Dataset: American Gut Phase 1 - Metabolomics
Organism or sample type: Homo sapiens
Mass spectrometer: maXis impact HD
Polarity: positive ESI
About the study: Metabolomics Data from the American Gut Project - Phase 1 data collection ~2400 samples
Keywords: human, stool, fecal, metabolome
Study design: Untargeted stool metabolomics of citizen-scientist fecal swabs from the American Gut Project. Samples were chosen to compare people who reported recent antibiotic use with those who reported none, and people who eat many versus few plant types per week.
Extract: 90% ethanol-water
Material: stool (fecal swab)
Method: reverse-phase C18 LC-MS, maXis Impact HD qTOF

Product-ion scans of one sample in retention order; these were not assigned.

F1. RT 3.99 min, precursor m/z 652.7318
{"mz": [89.0600, 133.0874, 144.0794, 151.0701, 155.1049, 168.1076, 177.1085, 199.1233, 221.1369, 222.1452, 243.1539, 368.8691, 650.3416, 650.3762], "intensity": [57, 100, 15, 16, 25, 16, 52, 19, 39, 18, 30, 16, 19, 24]}

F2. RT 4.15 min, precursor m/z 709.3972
{"mz": [89.0584, 127.1137, 133.0863, 205.1121, 230.1367, 233.0743, 311.1708, 312.0750, 416.1676, 472.2451, 677.8941, 706.2892, 706.4478, 709.4043], "intensity": [4, 4, 6, 4, 4, 4, 4, 4, 4, 4, 4, 4, 4, 100]}

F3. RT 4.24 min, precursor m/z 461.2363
{"mz": [201.0350, 255.1030, 341.1482, 385.1009, 388.2135, 395.1074, 401.1163, 404.2454, 412.1976, 441.7507, 459.2135, 459.2508, 459.2744, 461.2351], "intensity": [9, 10, 10, 13, 12, 14, 13, 11, 13, 11, 10, 14, 18, 100]}

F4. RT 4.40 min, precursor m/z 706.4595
{"mz": [81.0712, 115.9607, 133.0853, 143.1072, 144.1134, 171.1190, 250.8345, 274.1752, 331.1564, 383.2149, 405.1810, 689.4362, 704.4307, 706.4515], "intensity": [11, 9, 23, 100, 9, 10, 9, 10, 9, 9, 13, 25, 12, 71]}

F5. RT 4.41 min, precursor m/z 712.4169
{"mz": [133.0863, 161.1355, 171.1126, 203.1375, 253.2238, 255.1660, 262.1530, 342.1978, 385.0953, 535.2463, 664.0669, 710.3253, 710.8914, 712.4130], "intensity": [8, 8, 7, 7, 8, 7, 9, 8, 9, 10, 7, 9, 12, 100]}

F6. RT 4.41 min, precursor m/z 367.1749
{"mz": [147.1242, 154.0539, 171.9344, 189.0438, 199.1450, 203.1209, 225.1435, 238.1868, 269.1173, 307.1512, 321.1772, 349.2115, 365.1628, 367.1760], "intensity": [11, 12, 10, 10, 8, 10, 11, 9, 8, 25, 16, 11, 17, 100]}

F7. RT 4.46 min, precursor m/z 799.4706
{"mz": [80.0528, 107.0820, 121.1000, 129.0678, 133.1030, 143.1071, 358.1858, 385.0934, 410.2438, 473.1592, 561.2711, 795.5278, 796.5250, 799.4650], "intensity": [10, 10, 11, 9, 14, 20, 10, 12, 9, 9, 9, 13, 13, 100]}

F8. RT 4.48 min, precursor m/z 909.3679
{"mz": [299.1337, 319.0739, 363.1220, 430.1150, 453.2633, 546.2281, 645.3441, 729.3773, 799.2051, 810.7911, 829.4425, 905.4067, 907.4562, 909.3779], "intensity": [10, 9, 9, 13, 9, 10, 10, 10, 12, 14, 9, 19, 11, 100]}

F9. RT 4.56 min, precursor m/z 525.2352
{"mz": [80.0540, 107.0871, 133.0890, 145.1007, 150.0913, 206.1157, 227.1669, 375.0054, 379.1156, 407.2212, 483.2625, 523.2137, 523.2719, 525.2329], "intensity": [12, 18, 24, 16, 12, 12, 17, 13, 13, 15, 15, 15, 21, 100]}

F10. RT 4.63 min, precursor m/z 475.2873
{"mz": [80.0544, 117.0688, 175.1463, 219.1449, 277.0726, 293.0590, 299.1451, 341.1961, 376.2567, 407.6952, 435.2162, 473.2500, 473.2682, 475.2874], "intensity": [8, 13, 8, 9, 8, 7, 8, 7, 12, 12, 10, 8, 10, 100]}

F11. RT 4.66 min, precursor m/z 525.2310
{"mz": [136.0060, 159.1049, 228.9710, 254.1381, 273.0509, 303.1562, 309.1700, 407.1949, 465.2187, 467.1599, 467.2184, 509.3424, 523.2272, 525.2349], "intensity": [7, 8, 9, 9, 8, 7, 9, 8, 15, 7, 12, 9, 16, 100]}

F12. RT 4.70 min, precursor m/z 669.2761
{"mz": [85.0691, 133.0845, 141.0623, 189.0447, 200.1054, 212.8166, 372.1870, 439.1944, 473.2823, 549.2241, 609.2612, 609.7808, 667.3995, 669.2784], "intensity": [11, 13, 9, 10, 14, 10, 13, 15, 9, 13, 26, 11, 11, 100]}

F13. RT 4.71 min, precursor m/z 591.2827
{"mz": [89.0612, 137.0946, 146.0602, 182.0807, 203.0782, 208.1281, 236.1100, 239.1010, 327.1223, 339.1354, 450.2452, 588.2803, 589.3467, 591.2875], "intensity": [18, 22, 32, 15, 20, 20, 26, 17, 17, 34, 15, 17, 100, 34]}

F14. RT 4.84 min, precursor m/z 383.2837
{"mz": [171.1380, 172.1415, 365.2534], "intensity": [100, 12, 10]}

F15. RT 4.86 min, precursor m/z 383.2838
{"mz": [171.1376, 172.1408, 365.2525], "intensity": [100, 10, 11]}

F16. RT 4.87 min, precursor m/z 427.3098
{"mz": [171.1381, 172.1418, 409.2796, 410.2822], "intensity": [100, 12, 12, 4]}

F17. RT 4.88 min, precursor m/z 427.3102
{"mz": [171.1380, 172.1417, 409.2803, 410.2798], "intensity": [100, 9, 12, 4]}

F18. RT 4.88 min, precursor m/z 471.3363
{"mz": [133.0855, 171.1378, 172.1421, 453.3046, 454.3113, 471.3358], "intensity": [4, 100, 11, 14, 4, 3]}

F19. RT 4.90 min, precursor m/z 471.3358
{"mz": [89.0597, 133.0851, 171.1379, 172.1414, 453.3068, 454.3096, 471.3335], "intensity": [4, 3, 100, 12, 15, 3, 4]}

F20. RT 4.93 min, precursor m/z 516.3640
{"mz": [89.0599, 133.0857, 171.1379, 172.1412, 497.3313, 498.3358, 514.3591], "intensity": [4, 4, 100, 13, 18, 4, 22]}

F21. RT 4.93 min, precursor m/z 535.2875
{"mz": [131.0842, 171.1358, 290.1563, 533.2939, 535.2908], "intensity": [3, 10, 3, 100, 74]}

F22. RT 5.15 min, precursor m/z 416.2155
{"mz": [119.0853, 120.0892, 135.0801, 147.0675, 416.2114], "intensity": [100, 11, 14, 3, 4]}

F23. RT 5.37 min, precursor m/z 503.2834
{"mz": [113.0655, 119.0865, 131.0932, 172.0387, 173.1299, 239.1807, 325.1959, 359.1640, 378.2226, 427.2365, 435.1529, 458.1663, 501.3051, 503.2811], "intensity": [3, 4, 3, 3, 3, 3, 3, 2, 3, 8, 5, 10, 6, 100]}

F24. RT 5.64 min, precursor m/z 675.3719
{"mz": [87.0423, 133.0868, 199.1680, 200.1719, 227.2000, 243.1932, 349.1794, 350.1833, 359.2108, 367.1888, 490.7785, 553.3214, 672.8857, 673.3724], "intensity": [6, 8, 100, 15, 8, 6, 14, 5, 5, 5, 6, 5, 8, 7]}

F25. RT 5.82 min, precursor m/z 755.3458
{"mz": [171.1398, 253.1949, 455.2433, 515.2684, 575.2930, 635.3032, 693.3481, 694.3519, 695.3231, 696.3289, 753.3662, 753.4962, 755.3450], "intensity": [5, 7, 3, 4, 5, 5, 5, 4, 19, 5, 17, 100, 73]}

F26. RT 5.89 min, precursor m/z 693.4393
{"mz": [89.0607, 133.0848, 145.0992, 255.2106, 313.2417, 315.2324, 575.3145, 577.2905, 615.3361, 635.3431, 637.3071, 690.4449, 691.4620, 693.4417], "intensity": [10, 8, 7, 10, 8, 10, 8, 10, 10, 8, 13, 13, 13, 100]}

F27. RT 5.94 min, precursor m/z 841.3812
{"mz": [133.0857, 279.2126, 481.2567, 601.2941, 659.3401, 661.3175, 721.3430, 779.3857, 781.3673, 782.3734, 783.3646, 839.4050, 839.4861, 841.3813], "intensity": [6, 11, 9, 6, 6, 6, 7, 13, 19, 8, 7, 46, 7, 100]}

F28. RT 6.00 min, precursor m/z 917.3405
{"mz": [87.0459, 149.0234, 185.1257, 193.0471, 385.0936, 437.2697, 439.3218, 577.1339, 578.1393, 579.1483, 580.1354, 858.4188, 913.5622], "intensity": [3, 17, 3, 24, 10, 5, 3, 100, 42, 13, 3, 4, 3]}

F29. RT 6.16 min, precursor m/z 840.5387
{"mz": [89.0602, 133.0858, 177.1120, 227.2004, 228.2031, 229.2064, 639.3566, 836.5862, 837.5048, 838.0061, 838.5079, 839.0131, 840.5383], "intensity": [1, 3, 1, 3, 2, 1, 2, 2, 9, 7, 4, 2, 100]}

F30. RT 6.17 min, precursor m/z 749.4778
{"mz": [89.0596, 133.0856, 177.1123, 221.1381, 227.2009, 228.2042, 247.2058, 291.2320, 729.4996, 746.5267, 746.9738, 747.4751, 747.5287, 747.9755], "intensity": [16, 19, 10, 5, 100, 15, 5, 6, 5, 33, 14, 10, 18, 5]}

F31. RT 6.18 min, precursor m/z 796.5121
{"mz": [89.0595, 133.0865, 177.1123, 227.2010, 228.2044, 595.3298, 792.5600, 793.4775, 793.9789, 794.4834, 796.5126], "intensity": [2, 3, 2, 2, 1, 2, 2, 6, 5, 3, 100]}

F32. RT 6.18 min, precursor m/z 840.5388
{"mz": [133.0853, 227.1998, 228.2053, 639.3578, 836.5827, 837.5025, 837.5870, 838.0086, 838.5063, 840.5384], "intensity": [2, 4, 3, 2, 2, 3, 1, 3, 2, 100]}

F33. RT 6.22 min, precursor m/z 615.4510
{"mz": [89.0597, 133.0858, 177.1122, 227.2008, 228.2041, 597.4214, 598.4255, 615.4517], "intensity": [6, 6, 4, 100, 18, 16, 6, 17]}

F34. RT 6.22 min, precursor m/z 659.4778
{"mz": [89.0599, 133.0858, 177.1128, 227.2007, 228.2041, 641.4475, 659.4780], "intensity": [6, 7, 3, 100, 16, 9, 13]}

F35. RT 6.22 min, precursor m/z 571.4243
{"mz": [89.0598, 133.0856, 227.2008, 228.2040, 553.3950, 554.3966, 571.4243], "intensity": [4, 4, 100, 17, 13, 4, 7]}

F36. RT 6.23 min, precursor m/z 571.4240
{"mz": [89.0595, 133.0860, 227.2007, 228.2040, 553.3953, 554.3970, 571.4249], "intensity": [4, 4, 100, 17, 13, 4, 8]}

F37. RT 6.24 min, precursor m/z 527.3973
{"mz": [89.0591, 133.0857, 227.2007, 228.2040, 509.3694, 510.3740, 527.3979], "intensity": [3, 3, 100, 18, 15, 5, 4]}

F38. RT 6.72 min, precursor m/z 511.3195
{"mz": [89.0601, 133.0858, 177.1104, 227.2010, 228.2048, 255.2311, 256.2368, 511.3166], "intensity": [6, 5, 3, 100, 12, 41, 10, 58]}

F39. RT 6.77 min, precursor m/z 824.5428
{"mz": [255.2319, 256.2344, 595.3315, 820.5854, 824.5432], "intensity": [3, 2, 3, 2, 100]}

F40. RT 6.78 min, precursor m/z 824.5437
{"mz": [255.2321, 256.2357, 595.3293, 820.5955, 824.5445], "intensity": [2, 2, 3, 2, 100]}

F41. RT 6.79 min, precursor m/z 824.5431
{"mz": [255.2325, 256.2366, 595.3270, 820.5884, 824.5435], "intensity": [3, 2, 2, 2, 100]}

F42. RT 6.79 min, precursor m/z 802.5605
{"mz": [89.0595, 133.0858, 177.1115, 255.2318, 256.2355, 802.5651], "intensity": [5, 9, 4, 100, 16, 8]}

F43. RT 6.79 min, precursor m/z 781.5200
{"mz": [779.5139, 781.5200], "intensity": [100, 11]}

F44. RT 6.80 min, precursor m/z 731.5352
{"mz": [89.0597, 133.0854, 255.2320, 256.2351, 713.5048, 714.5076, 731.5345], "intensity": [6, 7, 100, 19, 10, 4, 27]}

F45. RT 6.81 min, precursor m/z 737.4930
{"mz": [735.4871, 737.4940], "intensity": [100, 11]}

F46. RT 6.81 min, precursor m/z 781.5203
{"mz": [779.5135, 781.5203], "intensity": [100, 11]}

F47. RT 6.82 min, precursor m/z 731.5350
{"mz": [89.0598, 133.0858, 255.2324, 256.2354, 713.5067, 714.5083, 731.5353], "intensity": [6, 6, 100, 19, 10, 4, 28]}

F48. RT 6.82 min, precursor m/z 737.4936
{"mz": [735.4880, 737.4940], "intensity": [100, 11]}

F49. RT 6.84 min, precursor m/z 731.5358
{"mz": [89.0596, 133.0856, 255.2323, 256.2353, 713.5050, 731.5333], "intensity": [5, 7, 100, 16, 6, 15]}

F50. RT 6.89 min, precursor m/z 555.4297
{"mz": [133.0861, 255.2321, 256.2356, 537.4000, 538.4046, 555.4294], "intensity": [4, 100, 17, 20, 7, 8]}

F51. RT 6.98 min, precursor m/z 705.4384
{"mz": [184.0724, 329.1618, 375.1950, 447.2171, 461.2366, 547.3083, 548.3105, 563.3049, 564.3069, 565.3044, 701.4388, 702.4464, 703.5688, 705.4384], "intensity": [56, 9, 11, 19, 12, 75, 32, 87, 33, 9, 9, 21, 10, 100]}

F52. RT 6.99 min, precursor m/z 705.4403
{"mz": [184.0732, 227.2015, 243.1224, 489.2654, 547.3096, 548.3130, 563.3021, 564.3088, 587.3527, 647.3794, 702.4557, 703.4153, 703.5761, 705.4389], "intensity": [100, 9, 9, 9, 45, 8, 27, 13, 10, 10, 8, 10, 13, 68]}

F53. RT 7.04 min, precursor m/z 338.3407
{"mz": [76.0756, 89.0568, 121.0661, 128.1056, 191.1800, 211.2038, 217.1942, 224.2075, 262.2631, 303.3015, 316.8652, 322.3188, 336.3806, 338.3450], "intensity": [11, 7, 7, 9, 12, 8, 6, 7, 8, 9, 8, 11, 7, 100]}

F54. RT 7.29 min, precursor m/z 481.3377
{"mz": [81.0692, 89.0597, 102.0671, 133.0851, 177.1117, 221.1373, 239.2342, 283.2638, 284.2679, 285.2776], "intensity": [3, 25, 4, 35, 14, 6, 4, 100, 29, 3]}

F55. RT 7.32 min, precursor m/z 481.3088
{"mz": [89.0598, 133.0851, 177.1123, 221.1374, 283.2629, 284.2664, 481.3082], "intensity": [14, 23, 12, 4, 100, 21, 77]}

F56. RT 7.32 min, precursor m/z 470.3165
{"mz": [85.1005, 89.0613, 95.0859, 133.0871, 144.0769, 166.0934, 239.2377, 240.2384, 283.2626, 284.2673, 470.3198], "intensity": [7, 8, 3, 4, 6, 3, 6, 4, 100, 25, 10]}

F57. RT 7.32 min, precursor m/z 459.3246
{"mz": [87.0428, 89.0593, 133.0846, 177.1117, 221.1426, 283.2631, 284.2679, 285.2693, 309.1894, 310.3182, 457.3445], "intensity": [4, 20, 22, 7, 6, 100, 20, 4, 3, 3, 5]}

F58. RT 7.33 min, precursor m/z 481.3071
{"mz": [89.0603, 95.0864, 102.0669, 124.0825, 133.0858, 177.1119, 239.2350, 283.2641, 284.2640, 479.3433, 481.3065], "intensity": [12, 2, 2, 2, 13, 10, 4, 62, 11, 4, 100]}

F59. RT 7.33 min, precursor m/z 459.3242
{"mz": [85.1008, 87.0446, 89.0587, 133.0850, 146.0955, 177.1116, 221.1374, 283.2637, 284.2657, 457.3443], "intensity": [4, 3, 22, 21, 4, 11, 8, 100, 16, 4]}

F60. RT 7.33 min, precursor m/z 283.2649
{"mz": [83.0842, 93.0691, 121.1001, 145.0984, 147.1174, 162.1378, 177.1565, 226.2065, 226.8947, 242.2914, 246.2249, 247.2451, 264.2384, 283.2660], "intensity": [5, 6, 6, 8, 9, 6, 7, 6, 6, 12, 6, 6, 10, 100]}

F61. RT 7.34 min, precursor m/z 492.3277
{"mz": [89.0594, 133.0871, 166.0929, 171.1358, 188.0984, 199.1710, 230.1994, 231.1287, 232.1305, 255.2313, 283.2633, 284.2631, 295.2763, 340.2218], "intensity": [10, 14, 6, 6, 12, 14, 7, 6, 10, 8, 100, 25, 6, 7]}

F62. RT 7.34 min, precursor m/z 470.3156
{"mz": [81.0694, 89.0584, 95.0851, 133.0847, 141.1635, 171.1466, 177.1114, 188.1018, 239.2322, 283.2624, 284.2643, 333.1882, 351.2061, 470.3214], "intensity": [4, 4, 6, 6, 3, 4, 6, 4, 7, 100, 24, 5, 4, 10]}

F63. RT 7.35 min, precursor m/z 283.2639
{"mz": [95.0856, 97.1004, 125.0903, 156.1378, 177.1121, 180.1465, 191.0857, 226.2123, 242.2788, 256.0347, 259.8999, 267.2334, 283.2650], "intensity": [11, 6, 8, 9, 6, 9, 6, 7, 6, 7, 9, 5, 100]}

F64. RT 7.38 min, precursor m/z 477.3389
{"mz": [81.0295, 99.0541, 99.0771, 147.1153, 157.0958, 157.1179, 215.1640, 236.2000, 255.2301, 256.2352, 283.2623, 341.3183, 417.7373, 475.2986], "intensity": [6, 6, 7, 6, 7, 8, 6, 6, 100, 38, 20, 7, 15, 6]}

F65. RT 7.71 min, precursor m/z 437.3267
{"mz": [98.9840, 99.0738, 116.9967, 199.1809, 267.1739, 283.2761, 289.2059, 311.2587, 319.9178, 324.2749, 377.2488, 416.3383, 435.3099, 437.3225], "intensity": [53, 3, 5, 2, 2, 2, 3, 3, 2, 2, 2, 2, 3, 100]}

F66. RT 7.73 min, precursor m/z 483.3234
{"mz": [95.0839, 133.0826, 149.1326, 153.0039, 161.0956, 175.1317, 271.0120, 309.2845, 361.8868, 373.2404, 412.2817, 480.5503, 481.3053, 481.3508], "intensity": [6, 5, 6, 6, 5, 5, 5, 8, 6, 5, 7, 5, 8, 100]}

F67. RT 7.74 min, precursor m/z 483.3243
{"mz": [87.0450, 117.0890, 179.1870, 191.1111, 199.1667, 223.1712, 227.2003, 283.2681, 286.2587, 297.2428, 443.4442, 481.2844, 481.3470, 483.3297], "intensity": [8, 4, 4, 4, 4, 4, 5, 4, 4, 4, 5, 8, 100, 53]}

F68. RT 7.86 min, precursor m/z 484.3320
{"mz": [89.0600, 95.0838, 109.1009, 123.1142, 133.0873, 137.1332, 157.1220, 188.1049, 254.1438, 267.2647, 311.2944, 312.3005, 313.3063, 443.2697], "intensity": [6, 5, 4, 4, 4, 5, 4, 6, 7, 5, 100, 25, 6, 4]}

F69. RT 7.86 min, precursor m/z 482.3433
{"mz": [89.0590, 96.0916, 115.1145, 118.0953, 129.0521, 133.0843, 136.1230, 267.2645, 311.2942, 312.2975, 313.3065, 377.2144, 437.2357, 463.4064], "intensity": [7, 3, 5, 3, 5, 12, 3, 12, 100, 20, 9, 3, 3, 5]}

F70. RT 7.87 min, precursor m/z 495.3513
{"mz": [89.0592, 133.0853, 177.1114, 311.2948, 312.2976], "intensity": [22, 21, 14, 100, 25]}

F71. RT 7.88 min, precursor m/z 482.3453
{"mz": [83.0839, 85.1006, 89.0581, 95.0850, 97.1010, 133.0834, 210.1221, 221.1372, 267.2672, 311.2943, 312.2987, 351.1964, 463.3944, 464.4011], "intensity": [5, 5, 8, 4, 5, 7, 8, 4, 6, 100, 18, 5, 14, 8]}

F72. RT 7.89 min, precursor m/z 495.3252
{"mz": [89.0583, 102.0686, 133.0586, 133.0841, 135.1030, 155.0974, 167.0838, 177.1096, 178.1127, 203.8294, 275.2807, 311.2956, 312.3006, 495.3211], "intensity": [12, 4, 4, 18, 6, 8, 4, 8, 4, 4, 5, 78, 15, 100]}

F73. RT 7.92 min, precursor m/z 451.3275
{"mz": [81.0702, 89.0584, 102.0641, 123.1131, 131.0716, 133.0825, 161.1231, 175.1048, 177.1119, 178.1133, 221.1486, 311.2955, 312.2982, 313.3048], "intensity": [10, 14, 8, 6, 14, 44, 7, 7, 27, 6, 6, 100, 28, 16]}

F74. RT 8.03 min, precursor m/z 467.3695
{"mz": [89.0605, 94.0717, 95.0816, 108.0650, 110.1077, 124.0761, 165.1612, 183.0845, 289.2935, 311.2919, 340.7282, 429.3664, 464.3743, 467.3664], "intensity": [15, 7, 9, 8, 7, 8, 6, 7, 17, 6, 7, 7, 6, 100]}

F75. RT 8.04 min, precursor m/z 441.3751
{"mz": [84.8973, 121.1040, 131.0723, 149.0960, 149.1381, 159.1213, 175.1094, 175.1435, 216.1814, 287.2362, 288.2475, 306.8655, 311.2968, 441.3727], "intensity": [4, 5, 4, 5, 3, 3, 3, 5, 3, 3, 4, 4, 12, 100]}

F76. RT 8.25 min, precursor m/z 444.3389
{"mz": [80.0557, 87.0413, 89.0590, 99.1149, 124.0793, 133.0855, 155.0977, 155.1734, 177.1107, 222.1491, 318.6917, 381.3504, 415.2566, 429.3401], "intensity": [12, 12, 45, 17, 14, 100, 13, 11, 24, 10, 10, 12, 15, 11]}

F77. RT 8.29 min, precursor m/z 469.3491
{"mz": [89.0552, 97.0994, 102.0701, 109.0919, 133.0886, 177.1110, 186.1839, 191.0838, 279.2255, 289.8267, 351.3305, 466.4737, 466.8296, 469.3543], "intensity": [6, 8, 10, 6, 17, 8, 8, 7, 7, 8, 16, 7, 8, 100]}

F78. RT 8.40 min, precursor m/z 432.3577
{"mz": [98.9828, 115.0545, 116.9972, 151.0753, 152.0799, 163.1144, 164.0819, 189.0947, 190.0918, 191.1050, 203.1064, 414.3521, 415.3567, 432.3573], "intensity": [100, 6, 12, 17, 14, 6, 11, 11, 8, 74, 6, 6, 7, 50]}

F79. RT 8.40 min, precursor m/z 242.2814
{"mz": [85.1000, 97.0694, 157.9691, 199.2244, 242.2841], "intensity": [3, 5, 3, 2, 100]}

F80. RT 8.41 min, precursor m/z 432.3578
{"mz": [81.0714, 98.9836, 116.9955, 151.0744, 152.0826, 164.0826, 165.0892, 175.0772, 191.1072, 192.1046, 325.3078, 392.2433, 414.3492, 432.3613], "intensity": [9, 100, 8, 9, 14, 31, 10, 13, 77, 13, 9, 9, 15, 75]}

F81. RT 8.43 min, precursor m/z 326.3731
{"mz": [87.0425, 159.1140, 186.2191, 189.1594, 201.1653, 231.0980, 245.2692, 256.2579, 266.2308, 284.2955, 285.2898, 286.2983, 324.3227, 326.3779], "intensity": [8, 5, 6, 5, 5, 7, 11, 5, 7, 100, 20, 6, 12, 42]}

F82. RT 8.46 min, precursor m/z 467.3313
{"mz": [139.1442, 157.1222, 163.1438, 189.1247, 228.1570, 242.9827, 276.1330, 283.1718, 311.2953, 365.2487, 403.3463, 451.7602, 465.3854, 467.3364], "intensity": [4, 6, 4, 6, 4, 4, 5, 5, 4, 5, 5, 5, 4, 100]}

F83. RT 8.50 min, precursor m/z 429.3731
{"mz": [107.0845, 121.1017, 149.1313, 156.1431, 185.9526, 187.1526, 189.1502, 235.2010, 247.0257, 297.1870, 303.2314, 359.0383, 427.3029, 429.3756], "intensity": [14, 11, 9, 11, 10, 13, 10, 9, 12, 8, 9, 12, 12, 100]}

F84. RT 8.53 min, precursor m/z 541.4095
{"mz": [87.0439, 110.0993, 123.1201, 138.0926, 199.1283, 282.2776, 283.2673, 284.3004, 311.2938, 323.1833, 538.4651, 539.3922, 539.4385, 541.4086], "intensity": [8, 5, 4, 6, 7, 8, 8, 4, 6, 4, 4, 9, 9, 100]}

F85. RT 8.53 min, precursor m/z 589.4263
{"mz": [115.0749, 115.1100, 117.0921, 133.0833, 173.1529, 175.1304, 199.1633, 227.2003, 228.2016, 233.1709, 311.2949, 558.0256, 586.0629, 587.4138], "intensity": [13, 9, 44, 9, 13, 11, 8, 100, 18, 13, 13, 9, 12, 20]}

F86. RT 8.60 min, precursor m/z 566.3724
{"mz": [87.0466, 117.0904, 227.2012, 228.1573, 281.3047, 282.2766, 283.2606, 300.3064, 310.3138, 311.3021, 327.3372, 406.9789, 564.3997, 566.3730], "intensity": [6, 13, 40, 6, 6, 19, 10, 11, 11, 19, 6, 7, 15, 100]}

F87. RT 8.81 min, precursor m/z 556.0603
{"mz": [81.0299, 87.0433, 117.0899, 118.0990, 175.1313, 186.1244, 206.1412, 214.1339, 233.1740, 244.1722, 291.2197, 553.4037, 554.4282, 554.4801], "intensity": [25, 12, 100, 13, 69, 47, 12, 16, 37, 13, 37, 19, 37, 12]}

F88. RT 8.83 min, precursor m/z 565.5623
{"mz": [95.9218, 117.0901, 130.1650, 213.1430, 228.8192, 281.2902, 282.2806, 283.2599, 283.2863, 299.3065, 310.3068, 311.3197, 562.3256, 565.5703], "intensity": [10, 12, 9, 11, 9, 19, 100, 12, 15, 13, 67, 23, 19, 53]}

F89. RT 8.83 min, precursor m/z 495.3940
{"mz": [87.0473, 90.0580, 98.9842, 111.1109, 116.9955, 156.1244, 163.1532, 171.0237, 255.2344, 267.1728, 435.3564, 436.3657, 477.2261, 493.2536], "intensity": [9, 11, 100, 10, 16, 10, 10, 13, 12, 65, 31, 24, 10, 12]}

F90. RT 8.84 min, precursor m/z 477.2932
{"mz": [98.9844, 116.9937, 267.1740, 268.1755, 363.1629, 365.1581, 435.3626, 436.3600], "intensity": [100, 9, 14, 6, 3, 3, 15, 3]}

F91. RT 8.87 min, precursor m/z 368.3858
{"mz": [83.0842, 100.1147, 133.1025, 144.1375, 146.0992, 159.1138, 179.1405, 183.1871, 184.1896, 278.9666, 284.3019, 309.2257, 349.3212, 352.3155], "intensity": [38, 37, 38, 65, 32, 49, 29, 100, 34, 34, 28, 27, 29, 32]}
